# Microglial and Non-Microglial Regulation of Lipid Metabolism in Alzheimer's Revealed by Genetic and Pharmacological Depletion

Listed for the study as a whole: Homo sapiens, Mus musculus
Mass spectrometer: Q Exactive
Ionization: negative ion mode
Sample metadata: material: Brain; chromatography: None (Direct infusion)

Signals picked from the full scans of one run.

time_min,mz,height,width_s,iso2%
0.26,645.431,5.8e4,21,-
0.27,632.507,1.8e5,41,-
0.27,778.475,1.4e5,35,-
0.27,745.435,1.3e5,50,-
0.27,817.612,9.1e4,42,-
0.27,846.498,8.3e4,28,-
0.27,908.920,6.4e4,7,-
0.27,631.369,5.9e4,9,-
0.28,662.535,1.3e5,20,-
0.28,761.513,1.1e5,31,-
0.28,823.559,1.0e5,22,-
0.28,820.462,9.7e4,29,-
0.28,895.483,8.6e4,15,-
0.28,734.531,8.0e4,36,-
0.28,910.459,7.3e4,29,-
0.28,521.322,6.9e4,23,-
0.28,702.541,6.9e4,16,-
0.28,805.471,6.8e4,10,-
0.28,895.577,6.7e4,20,-
0.28,864.565,6.1e4,4,-
0.28,746.408,6.1e4,9,-
0.28,645.385,5.6e4,5,-
0.28,586.861,5.4e4,15,-
0.28,898.484,5.3e4,4,-
0.28,502.322,5.1e4,5,-
0.29,814.719,6.1e4,8,-
0.30,843.627,6.3e4,9,-
0.30,830.483,6.4e4,39,-
0.30,879.521,5.7e4,5,-
0.31,906.548,6.5e4,5,-
0.33,751.425,5.6e4,3,-
0.33,821.606,5.1e4,3,-
0.34,926.928,7.9e4,7,-
0.34,903.601,5.9e4,22,-
0.36,752.556,7.4e4,14,-
0.36,795.530,6.8e4,3,-
0.36,922.605,6.4e4,15,-
0.36,899.762,5.0e4,7,-
0.36,558.962,4.8e4,6,-
0.36,659.517,4.6e4,5,-
0.37,758.949,6.9e4,8,-
0.37,777.402,6.2e4,7,-
0.37,992.919,4.7e4,6,-
0.38,864.564,6.5e4,15,-
0.38,926.798,5.5e4,6,-
0.38,604.513,4.6e4,4,-
0.39,848.650,9.8e4,3,-
0.39,903.520,4.9e4,12,-
0.39,631.416,4.8e4,13,-
0.40,692.957,4.7e4,7,-
0.42,681.471,2.9e5,50,-
0.42,748.523,2.8e5,15,-
0.42,769.393,8.8e4,10,-
0.42,859.621,6.5e4,30,-
0.42,921.612,6.4e4,8,-
0.42,800.561,5.6e4,4,-
0.42,807.675,5.3e4,5,-
0.42,631.370,5.3e4,3,-
0.42,809.562,4.8e4,5,-
0.43,711.434,5.4e5,41,-
0.43,787.526,2.5e5,14,-
0.43,736.390,2.4e5,50,-
0.43,822.537,1.3e5,8,-
0.43,780.552,1.2e5,29,-
0.43,829.487,9.5e4,36,-
0.43,860.470,8.7e4,32,-
0.43,825.520,8.5e4,10,-
0.43,849.593,7.7e4,10,-
0.43,888.476,7.2e4,5,-
0.43,916.507,6.8e4,24,-
0.43,912.456,6.3e4,21,-
0.43,769.499,5.9e4,27,-
0.43,818.579,5.7e4,4,-
0.43,659.401,5.2e4,10,-
0.43,858.654,4.6e4,5,-
0.44,695.473,1.9e5,50,-
0.44,819.627,1.8e5,44,-
0.44,808.584,1.3e5,9,-
0.44,888.664,8.3e4,10,-
0.44,726.453,7.5e4,18,-
0.44,953.834,6.3e4,8,-
0.44,814.719,5.8e4,13,-
0.44,944.507,5.3e4,7,-
0.44,821.606,5.2e4,9,-
0.44,573.328,5.1e4,8,-
0.44,776.478,4.8e4,10,-
0.44,632.445,4.6e4,11,-
0.47,785.486,5.1e4,6,-
0.48,832.518,6.0e4,7,-
0.49,830.624,7.1e4,27,-
0.49,760.483,7.0e4,18,-
0.49,942.923,6.3e4,6,-
0.49,851.608,5.6e4,11,-
0.49,591.399,5.2e4,9,-
0.50,946.577,7.2e4,16,-
0.50,879.521,6.4e4,3,-
0.50,819.488,6.1e4,18,-
0.50,537.334,6.1e4,13,-
0.50,819.547,5.7e4,8,-
0.50,741.500,4.6e4,5,-
0.52,787.526,2.0e5,6,-
0.52,579.445,6.3e4,47,-
0.52,781.473,5.8e4,47,-
0.52,615.421,5.5e4,20,-
0.53,644.956,6.4e4,3,-
0.53,876.525,5.9e4,17,-
0.54,860.937,4.9e4,3,-
0.56,718.531,6.4e4,5,-
0.56,702.541,6.2e4,19,-
0.56,904.514,5.4e4,11,-
0.56,571.395,4.7e4,15,-
0.58,800.562,5.0e4,29,-
0.59,795.593,4.9e4,12,-
0.60,746.428,1.1e5,7,-
0.60,532.296,6.4e4,29,-
0.60,805.471,6.1e4,12,-
0.60,506.322,4.6e4,4,-
0.61,807.675,6.3e4,18,-
0.61,770.565,4.7e4,21,-
0.63,748.523,2.9e5,12,-
0.63,822.558,7.9e4,9,-
0.63,856.495,5.1e4,4,-
0.63,810.941,4.9e4,4,-
0.63,895.577,4.7e4,12,-
0.63,879.496,4.7e4,6,-
0.63,845.542,4.6e4,17,-
0.64,792.565,6.9e4,18,-
0.64,779.476,5.6e4,8,-
0.64,513.353,4.6e4,12,-
0.64,832.515,9.6e4,7,-
0.64,850.520,7.7e4,18,-
0.64,752.555,6.0e4,7,-
0.64,754.549,5.0e4,12,-
0.65,787.526,2.0e5,6,-
0.65,848.650,1.2e5,6,-
0.65,942.922,5.4e4,9,-
0.65,785.486,5.0e4,9,-
0.65,872.633,5.0e4,15,-
0.65,594.960,4.8e4,21,-
0.66,793.554,6.8e4,10,-
0.67,832.498,5.8e4,12,-
0.68,898.485,4.7e4,8,-
0.73,780.512,1.1e5,10,-
0.80,833.517,5.2e4,4,-
0.81,824.526,4.7e4,5,-
0.88,875.924,5.1e4,5,-
0.90,780.512,1.2e5,6,-
0.90,818.579,4.7e4,8,-
0.91,787.525,1.9e5,20,-
0.91,942.922,8.8e4,4,-
0.91,752.556,7.7e4,26,-
0.91,615.375,5.9e4,3,-
0.91,823.540,5.8e4,13,-
0.91,805.471,4.8e4,6,-
0.91,851.493,4.7e4,18,-
0.91,654.556,4.6e4,6,-
0.92,545.318,6.9e4,16,-
0.92,746.408,5.4e4,7,-
0.92,864.564,5.1e4,20,-
0.92,833.518,4.7e4,9,-
0.93,748.523,3.2e5,18,-
0.93,848.649,1.1e5,3,-
0.93,795.530,9.2e4,8,-
0.93,626.525,7.3e4,3,-
0.93,872.633,5.5e4,8,-
0.93,779.477,5.4e4,15,-
0.93,845.606,5.1e4,24,-
0.93,843.590,5.0e4,6,-
0.93,689.482,4.7e4,9,-
0.93,809.562,4.7e4,7,-
0.93,849.593,4.7e4,26,-
0.93,659.517,4.6e4,6,-
0.94,817.575,1.3e5,9,-
0.94,754.937,9.4e4,8,-
0.94,793.555,7.5e4,37,-
0.94,781.556,7.4e4,15,-
0.94,558.329,6.5e4,9,-
0.94,922.605,6.4e4,9,-
0.94,953.835,5.8e4,4,-
0.94,746.557,5.3e4,6,-
0.94,806.500,5.2e4,16,-
0.94,785.486,5.2e4,10,-
0.94,898.485,5.0e4,10,-
0.94,893.617,5.0e4,20,-
0.94,770.566,5.0e4,6,-
0.94,559.950,4.6e4,7,-
0.95,754.548,5.0e4,13,-
0.98,787.527,1.9e5,5,-
0.98,832.516,1.0e5,9,-
0.98,874.486,6.3e4,7,-
0.98,765.536,6.2e4,5,-
0.98,827.554,5.4e4,9,-
1.06,858.654,5.4e4,10,-
1.11,572.478,6.8e4,13,-
1.11,591.400,5.9e4,9,-
1.11,895.483,5.8e4,12,-
1.11,912.456,5.8e4,25,-
1.11,821.465,5.0e4,20,-
1.11,805.471,4.9e4,39,-
1.11,908.920,4.8e4,8,-
1.11,860.470,4.7e4,10,-
1.12,787.526,2.2e5,25,-
1.12,848.650,1.1e5,10,-
1.12,820.929,9.0e4,6,-
1.12,576.952,7.1e4,10,-
1.12,752.845,6.2e4,5,-
1.12,785.486,5.6e4,4,-
1.12,604.513,5.1e4,13,-
1.12,609.946,5.0e4,7,-
1.12,641.525,4.9e4,7,-
1.12,904.513,4.7e4,12,-
1.12,798.555,3.0e5,13,-
1.12,628.379,4.7e4,8,-
1.12,844.481,4.6e4,7,-
1.12,866.500,4.6e4,7,-
1.19,776.555,2.1e5,10,-
1.19,822.558,9.9e4,45,-
1.19,702.541,6.2e4,3,-
1.19,870.924,5.6e4,13,-
1.19,751.425,5.5e4,12,-
1.19,626.525,5.2e4,23,-
1.19,827.555,4.8e4,12,-
1.19,838.536,4.8e4,4,-
1.23,769.499,6.1e4,13,-
1.23,775.931,6.0e4,10,-
1.23,845.542,4.6e4,17,-
1.27,718.524,5.1e4,4,-
1.30,832.498,6.4e4,6,-
1.30,823.539,5.7e4,15,-
1.30,873.593,4.7e4,6,-
1.30,806.499,4.6e4,17,-
1.30,681.500,4.6e4,9,-
1.31,780.513,1.4e5,10,-
1.31,632.445,6.3e4,7,-
1.31,810.941,5.1e4,28,-
1.31,908.920,4.7e4,5,-
1.31,843.590,4.6e4,3,-
1.32,856.496,4.6e4,8,-
1.33,742.937,9.3e4,8,-
1.33,848.650,1.1e5,2,-
1.33,710.948,7.6e4,5,-
1.33,718.533,5.8e4,4,-
1.33,833.517,5.6e4,13,-
1.33,791.596,5.0e4,4,-
1.33,672.877,4.8e4,9,-
1.33,872.633,4.5e4,20,-
1.34,776.546,1.2e5,11,-
1.34,776.398,4.6e4,7,-
1.35,898.485,4.6e4,20,-
1.37,747.432,5.6e4,16,-
1.39,845.606,5.2e4,11,-
1.40,973.779,4.6e4,15,-
1.40,748.523,2.9e5,43,-
1.40,680.507,8.0e4,13,-
1.40,559.950,6.4e4,14,-
1.40,864.564,6.2e4,41,-
1.41,848.650,1.1e5,8,-
1.45,833.502,6.6e4,6,-
1.45,807.569,4.8e4,5,-
1.47,798.555,3.0e5,28,-
1.47,944.506,5.7e4,25,-
1.47,591.399,5.5e4,9,-
1.47,832.540,5.2e4,17,-
1.50,787.525,1.9e5,5,-
1.50,793.555,6.7e4,12,-
1.50,554.951,5.8e4,7,-
1.51,820.602,7.6e4,18,-
1.51,910.548,5.8e4,41,-
1.51,760.483,5.5e4,40,-
1.53,780.512,1.2e5,3,-
1.53,918.830,5.1e4,25,-
1.53,821.465,5.1e4,17,-
1.53,675.938,4.9e4,3,-
1.53,510.961,4.6e4,4,-
1.53,641.524,5.5e4,17,-
1.54,779.477,5.1e4,35,-
1.54,754.549,5.0e4,5,-
1.54,751.425,4.8e4,29,-
1.55,892.643,7.5e4,4,-
1.55,590.497,5.8e4,34,-
1.55,849.593,5.3e4,28,-
1.55,509.953,4.9e4,12,-
1.58,845.542,5.6e4,30,-
1.58,958.916,5.2e4,13,-
1.58,819.609,4.6e4,8,-
1.59,738.386,6.7e4,34,-
1.59,806.500,5.0e4,4,-
1.60,776.546,1.2e5,13,-
1.60,895.577,6.4e4,10,-
1.60,851.608,5.2e4,30,-
1.61,619.285,6.2e4,53,-
1.61,889.668,4.7e4,3,-
1.62,765.536,8.9e4,9,-
1.62,542.949,5.4e4,4,-
1.62,825.928,5.4e4,8,-
1.62,851.493,5.1e4,36,-
1.62,833.501,5.0e4,5,-
1.62,704.941,4.6e4,7,-
1.63,793.555,6.7e4,20,-
1.63,659.517,4.7e4,21,-
1.65,768.512,8.1e4,6,-
1.65,850.518,7.1e4,20,-
1.65,752.556,6.8e4,14,-
1.65,531.302,5.2e4,33,-
1.65,626.525,5.2e4,10,-
1.65,795.592,5.1e4,16,-
1.65,866.499,4.7e4,5,-
1.66,718.531,5.5e4,9,-
1.66,775.931,4.8e4,5,-
1.67,500.275,8.1e4,16,-
1.67,916.506,6.9e4,17,-
1.67,884.444,4.6e4,2,-
1.68,787.526,2.1e5,23,-
1.68,921.845,5.1e4,20,-
1.69,798.555,2.4e5,5,-
1.69,918.592,7.1e4,3,-
1.70,821.625,9.3e4,31,-
1.70,715.564,4.6e4,3,-
1.71,776.495,5.2e4,14,-
1.71,874.603,5.0e4,8,-
1.74,872.633,5.0e4,15,-
1.74,833.515,8.1e4,4,-
1.75,559.950,8.2e4,3,-
1.75,850.518,6.9e4,5,-
1.75,845.606,5.6e4,15,-
1.75,818.579,5.4e4,52,-
1.75,509.953,4.6e4,7,-
1.76,768.512,9.2e4,8,-
1.76,806.499,6.6e4,7,-
1.76,724.429,5.0e4,36,-
1.76,898.485,4.9e4,8,-
1.78,725.935,4.6e4,3,-
1.79,873.592,5.2e4,3,-
1.81,946.577,5.5e4,24,-
1.81,752.555,5.3e4,4,-
1.81,654.556,5.1e4,17,-
1.81,820.539,5.0e4,10,-
1.81,681.500,4.7e4,20,-
1.81,783.529,4.7e4,4,-
1.81,802.494,4.9e4,9,-
1.81,795.592,4.9e4,5,-
1.83,870.924,5.0e4,27,-
1.84,810.941,7.1e4,14,-
1.86,702.541,5.8e4,7,-
1.86,814.514,4.6e4,13,-
1.87,908.636,6.1e4,80,-
1.88,793.554,8.7e4,4,-
1.88,832.540,5.1e4,7,-
1.88,754.548,4.6e4,4,-
1.88,592.946,5.8e4,11,-
1.89,822.558,9.4e4,22,-
1.89,823.540,6.8e4,9,-
1.89,718.527,6.2e4,5,-
1.91,824.526,4.8e4,5,-
1.92,715.564,5.0e4,4,-
1.92,747.432,4.8e4,28,-
1.95,832.498,8.9e4,8,-
1.95,752.555,6.9e4,9,-
1.95,655.504,4.9e4,18,-
1.96,798.555,2.7e5,16,-
1.96,780.512,1.6e5,17,-
1.96,784.483,1.1e5,18,-
1.96,760.483,6.8e4,7,-
1.96,912.456,6.8e4,44,-
1.96,958.916,6.2e4,5,-
1.96,790.416,5.7e4,9,-
1.96,973.779,5.4e4,50,-
1.96,866.499,5.0e4,5,-
1.96,776.477,4.9e4,13,-
1.96,807.569,4.9e4,15,-
1.96,804.934,4.7e4,29,-
1.96,895.577,4.7e4,8,-
1.97,769.566,9.0e4,8,-
1.97,528.306,7.5e4,20,-
1.97,833.517,6.9e4,6,-
1.97,793.554,6.9e4,9,-
1.97,721.500,6.7e4,30,-
1.97,880.606,6.2e4,49,-
1.98,944.506,7.7e4,66,-
1.99,526.955,6.9e4,5,-
1.99,918.830,5.4e4,31,-
1.99,850.518,5.2e4,15,-
1.99,775.931,4.6e4,4,-
2.00,864.564,6.4e4,25,-
2.00,858.654,5.4e4,62,-
2.01,809.562,5.3e4,6,-
2.05,848.650,1.2e5,8,-
2.06,936.934,4.9e4,9,-
2.06,870.618,4.7e4,6,-
2.07,795.530,7.3e4,5,-
2.07,946.577,4.8e4,12,-
2.08,660.951,7.9e4,13,-
2.08,776.495,4.6e4,14,-
2.08,760.482,4.6e4,3,-
2.08,787.525,2.3e5,64,-
2.08,724.429,8.3e4,6,-
2.08,772.581,6.9e4,17,-
2.08,805.471,5.1e4,26,-
2.08,838.536,5.0e4,16,-
2.08,780.408,4.6e4,17,-
